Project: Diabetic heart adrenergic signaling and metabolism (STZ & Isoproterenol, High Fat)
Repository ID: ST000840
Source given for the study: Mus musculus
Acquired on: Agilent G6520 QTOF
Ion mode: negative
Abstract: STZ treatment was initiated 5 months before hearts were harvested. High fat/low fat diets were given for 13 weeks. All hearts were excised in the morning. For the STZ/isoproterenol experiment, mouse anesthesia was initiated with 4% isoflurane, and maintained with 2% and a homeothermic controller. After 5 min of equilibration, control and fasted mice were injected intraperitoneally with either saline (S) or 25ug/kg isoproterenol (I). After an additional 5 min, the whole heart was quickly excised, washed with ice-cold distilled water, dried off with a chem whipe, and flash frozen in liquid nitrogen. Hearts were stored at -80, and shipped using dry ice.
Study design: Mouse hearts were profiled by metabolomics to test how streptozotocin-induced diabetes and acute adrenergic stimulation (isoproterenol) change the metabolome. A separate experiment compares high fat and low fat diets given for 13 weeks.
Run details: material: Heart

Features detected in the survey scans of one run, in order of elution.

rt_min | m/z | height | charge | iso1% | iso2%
9.65 | 246.976 | 1.4e3 | - | - | -
9.65 | 255.028 | 7.9e2 | - | - | -
9.65 | 265.027 | 7.6e2 | - | - | -
9.65 | 711.941 | 7.2e2 | - | - | -
9.69 | 458.831 | 1.3e3 | - | - | -
9.69 | 142.021 | 9.2e2 | - | - | -
9.69 | 508.775 | 7.4e2 | - | - | -
9.70 | 468.782 | 1.5e3 | - | - | -
9.70 | 406.162 | 8.7e2 | - | - | -
9.70 | 392.293 | 8.0e2 | - | - | -
9.70 | 938.987 | 7.0e2 | - | - | -
9.72 | 470.779 | 1.0e3 | - | - | -
9.72 | 222.935 | 9.4e2 | - | - | -
9.74 | 136.934 | 1.2e3 | - | - | -
9.74 | 345.095 | 9.1e2 | - | - | -
9.75 | 272.995 | 8.1e2 | - | - | -
9.75 | 268.926 | 7.8e2 | - | - | -
9.77 | 450.817 | 1.4e3 | - | - | -
9.79 | 400.869 | 1.6e3 | - | - | -
9.79 | 118.972 | 7.6e2 | - | - | -
9.79 | 262.873 | 7.2e2 | - | - | -
9.82 | 235.003 | 9.4e2 | - | - | -
9.84 | 354.857 | 9.9e2 | - | - | -
9.84 | 498.823 | 8.2e2 | - | - | -
9.85 | 327.027 | 9.1e2 | - | - | -
9.87 | 181.007 | 1.7e3 | - | - | -
9.87 | 118.969 | 9.5e2 | - | - | -
9.87 | 465.138 | 7.7e2 | - | - | -
9.89 | 444.133 | 7.4e2 | - | - | -
9.90 | 275.103 | 9.4e2 | - | - | -
9.90 | 120.039 | 7.3e2 | - | - | -
9.92 | 246.980 | 1.1e3 | - | - | -
9.95 | 938.987 | 8.5e2 | - | - | -
9.97 | 422.774 | 1.1e3 | - | - | -
9.98 | 233.043 | 1.2e3 | - | - | -
9.98 | 480.730 | 8.4e2 | - | - | -
9.98 | 265.026 | 7.1e2 | - | - | -
10.02 | 136.935 | 1.1e3 | - | - | -
10.02 | 421.227 | 8.0e2 | - | - | -
10.02 | 230.918 | 7.6e2 | - | - | -
10.03 | 260.846 | 1.4e3 | - | - | -
10.03 | 248.839 | 1.1e3 | - | - | -
10.03 | 132.918 | 1.0e3 | - | - | -
10.05 | 266.805 | 1.3e3 | - | - | -
10.05 | 274.058 | 1.3e3 | - | - | -
10.05 | 327.031 | 1.1e3 | - | - | -
10.05 | 199.805 | 9.0e2 | - | - | -
10.07 | 270.799 | 1.5e3 | - | - | -
10.07 | 152.940 | 1.3e3 | - | - | -
10.07 | 154.881 | 7.6e2 | - | - | -
10.07 | 208.845 | 6.9e2 | - | - | -
10.08 | 250.836 | 1.7e3 | - | - | -
10.08 | 210.931 | 1.0e3 | - | - | -
10.08 | 318.807 | 7.8e2 | - | - | -
10.10 | 135.896 | 1.2e3 | - | - | -
10.10 | 132.869 | 7.6e2 | - | - | -
10.12 | 160.842 | 1.4e3 | - | - | -
10.12 | 162.839 | 1.2e3 | - | - | -
10.12 | 314.812 | 1.1e3 | - | - | -
10.12 | 252.833 | 1.0e3 | - | - | -
10.15 | 462.765 | 7.1e2 | - | - | -
10.17 | 468.785 | 6.8e2 | - | - | -
10.18 | 470.777 | 6.9e2 | - | - | -
10.20 | 392.856 | 1.1e3 | - | - | -
10.20 | 177.040 | 1.0e3 | - | - | -
10.20 | 146.029 | 1.0e3 | - | - | -
10.20 | 276.053 | 7.7e2 | - | - | -
10.22 | 344.852 | 1.4e3 | - | - | -
10.22 | 400.867 | 1.0e3 | - | - | -
10.22 | 468.779 | 9.1e2 | - | - | -
10.23 | 198.962 | 1.6e3 | - | - | -
10.23 | 288.895 | 1.1e3 | - | - | -
10.23 | 334.899 | 8.4e2 | - | - | -
10.23 | 458.825 | 8.1e2 | - | - | -
10.25 | 162.961 | 1.6e3 | - | - | -
10.25 | 346.848 | 1.2e3 | - | - | -
10.25 | 406.159 | 1.1e3 | - | - | -
10.25 | 354.859 | 7.2e2 | - | - | -
10.27 | 275.107 | 9.6e2 | - | - | -
10.27 | 255.030 | 7.1e2 | - | - | -
10.28 | 442.139 | 1.4e3 | - | - | -
10.28 | 288.891 | 1.1e3 | - | - | -
10.28 | 222.934 | 1.1e3 | - | - | -
10.28 | 450.816 | 9.0e2 | - | - | -
10.30 | 246.975 | 1.0e3 | - | - | -
10.30 | 258.915 | 7.5e2 | - | - | -
10.32 | 410.822 | 1.4e3 | - | - | -
10.32 | 412.818 | 1.1e3 | - | - | -
10.32 | 152.882 | 8.1e2 | - | - | -
10.33 | 192.070 | 7.5e2 | - | - | -
10.33 | 458.831 | 7.0e2 | - | - | -
10.37 | 347.089 | 7.7e2 | - | - | -
10.37 | 433.293 | 7.5e2 | - | - | -
10.38 | 193.056 | 9.3e2 | - | - | -
10.40 | 289.064 | 1.4e3 | - | - | -
10.40 | 364.813 | 1.2e3 | - | - | -
10.40 | 334.896 | 1.1e3 | - | - | -
10.43 | 344.854 | 1.2e3 | - | - | -
10.43 | 327.025 | 1.1e3 | - | - | -
10.43 | 339.035 | 7.1e2 | - | - | -
10.45 | 807.991 | 1.5e3 | - | - | -
10.45 | 515.153 | 7.1e2 | - | - | -
10.47 | 258.922 | 7.2e2 | - | - | -
10.48 | 406.163 | 8.9e2 | - | - | -
10.48 | 260.846 | 8.3e2 | - | - | -
10.53 | 248.049 | 7.2e2 | - | - | -
10.55 | 111.001 | 7.4e2 | - | - | -
10.55 | 984.997 | 7.4e2 | - | - | -
10.56 | 181.005 | 1.2e3 | - | - | -
10.56 | 344.850 | 1.1e3 | - | - | -
10.56 | 120.039 | 7.3e2 | - | - | -
10.58 | 519.112 | 8.2e2 | 1 | 41 | -
10.58 | 691.972 | 7.0e2 | - | - | -
10.60 | 406.162 | 9.2e2 | - | - | -
10.63 | 204.914 | 1.0e3 | - | - | -
10.63 | 444.137 | 8.0e2 | - | - | -
10.63 | 958.243 | 7.6e2 | - | - | -
10.65 | 637.203 | 9.8e2 | - | - | -
10.65 | 433.289 | 7.8e2 | - | - | -
10.70 | 248.897 | 1.3e3 | - | - | -
10.70 | 193.055 | 8.5e2 | - | - | -
10.70 | 118.969 | 8.1e2 | - | - | -
10.71 | 495.046 | 1.6e3 | 1 | 21 | 40
10.73 | 177.041 | 1.3e3 | - | - | -
10.73 | 196.905 | 7.2e2 | - | - | -
10.76 | 347.090 | 1.0e3 | - | - | -
10.76 | 331.103 | 7.6e2 | - | - | -
10.78 | 519.109 | 1.1e3 | 1 | 39 | -
10.78 | 208.071 | 1.1e3 | - | - | -
10.80 | 194.913 | 1.6e3 | - | - | -
10.80 | 289.064 | 1.2e3 | - | - | -
10.80 | 501.265 | 7.3e2 | - | - | -
10.81 | 489.275 | 7.9e2 | - | - | -
10.81 | 288.899 | 7.3e2 | - | - | -
10.81 | 265.027 | 7.3e2 | - | - | -
10.83 | 275.108 | 8.4e2 | - | - | -
10.83 | 118.972 | 7.1e2 | - | - | -
10.86 | 152.887 | 7.4e2 | - | - | -
10.91 | 233.002 | 1.8e3 | - | - | -
10.91 | 447.271 | 6.8e2 | - | - | -
10.93 | 316.063 | 8.4e2 | - | - | -
10.95 | 327.028 | 1.3e3 | - | - | -
10.96 | 339.038 | 8.3e2 | - | - | -
10.98 | 289.067 | 1.2e3 | - | - | -
10.98 | 156.954 | 7.8e2 | - | - | -
11.01 | 194.910 | 1.6e3 | - | - | -
11.01 | 128.036 | 8.4e2 | - | - | -
11.03 | 388.137 | 9.5e2 | - | - | -
11.06 | 286.905 | 1.5e3 | - | - | -
11.06 | 347.096 | 1.0e3 | - | - | -
11.06 | 276.055 | 9.8e2 | - | - | -
11.06 | 444.133 | 7.3e2 | - | - | -
11.08 | 637.209 | 1.3e3 | - | - | -
11.08 | 136.937 | 1.1e3 | - | - | -
11.10 | 233.000 | 1.4e3 | - | - | -
11.10 | 519.114 | 1.0e3 | - | - | -
11.11 | 991.952 | 9.4e2 | - | - | -
11.11 | 461.280 | 8.0e2 | - | - | -
11.13 | 432.261 | 7.3e2 | - | - | -
11.15 | 136.934 | 1.0e3 | - | - | -
11.15 | 198.962 | 9.6e2 | - | - | -
11.15 | 331.101 | 8.0e2 | - | - | -
11.16 | 347.090 | 1.3e3 | - | - | -
11.18 | 248.974 | 1.1e3 | - | - | -
11.18 | 331.267 | 9.5e2 | - | - | -
11.18 | 489.280 | 9.4e2 | - | - | -
11.19 | 211.079 | 1.0e3 | 1 | 25 | -
11.21 | 329.094 | 1.2e3 | - | - | -
11.21 | 181.004 | 7.7e2 | - | - | -
11.21 | 486.251 | 7.1e2 | - | - | -
11.23 | 501.266 | 9.6e2 | - | - | -
11.24 | 198.959 | 1.0e3 | - | - | -
11.24 | 240.881 | 9.0e2 | - | - | -
11.28 | 256.855 | 1.1e3 | - | - | -
11.28 | 257.821 | 7.3e2 | - | - | -
11.29 | 238.884 | 9.5e2 | - | - | -
11.29 | 317.096 | 8.7e2 | - | - | -
11.29 | 421.227 | 8.1e2 | - | - | -
11.31 | 255.234 | 1.6e3 | - | - | -
11.31 | 367.247 | 7.2e2 | - | - | -
11.33 | 286.910 | 1.6e3 | - | - | -
11.33 | 433.297 | 1.1e3 | - | - | -
11.33 | 192.070 | 7.6e2 | - | - | -
11.34 | 228.930 | 7.0e2 | - | - | -
11.36 | 116.929 | 1.0e3 | - | - | -
11.36 | 472.244 | 8.6e2 | - | - | -
11.36 | 501.268 | 8.4e2 | - | - | -
11.38 | 447.266 | 9.2e2 | - | - | -
11.38 | 406.157 | 7.3e2 | - | - | -
11.38 | 502.260 | 7.2e2 | - | - | -
11.39 | 233.001 | 1.2e3 | - | - | -
11.39 | 517.278 | 8.4e2 | - | - | -
11.39 | 172.834 | 7.1e2 | - | - | -
11.41 | 238.887 | 8.4e2 | - | - | -
11.41 | 473.269 | 7.5e2 | - | - | -
11.43 | 291.098 | 8.4e2 | - | - | -
11.43 | 256.852 | 7.3e2 | - | - | -
11.43 | 367.243 | 7.3e2 | - | - | -
11.44 | 193.059 | 8.6e2 | - | - | -
11.44 | 192.070 | 7.0e2 | - | - | -
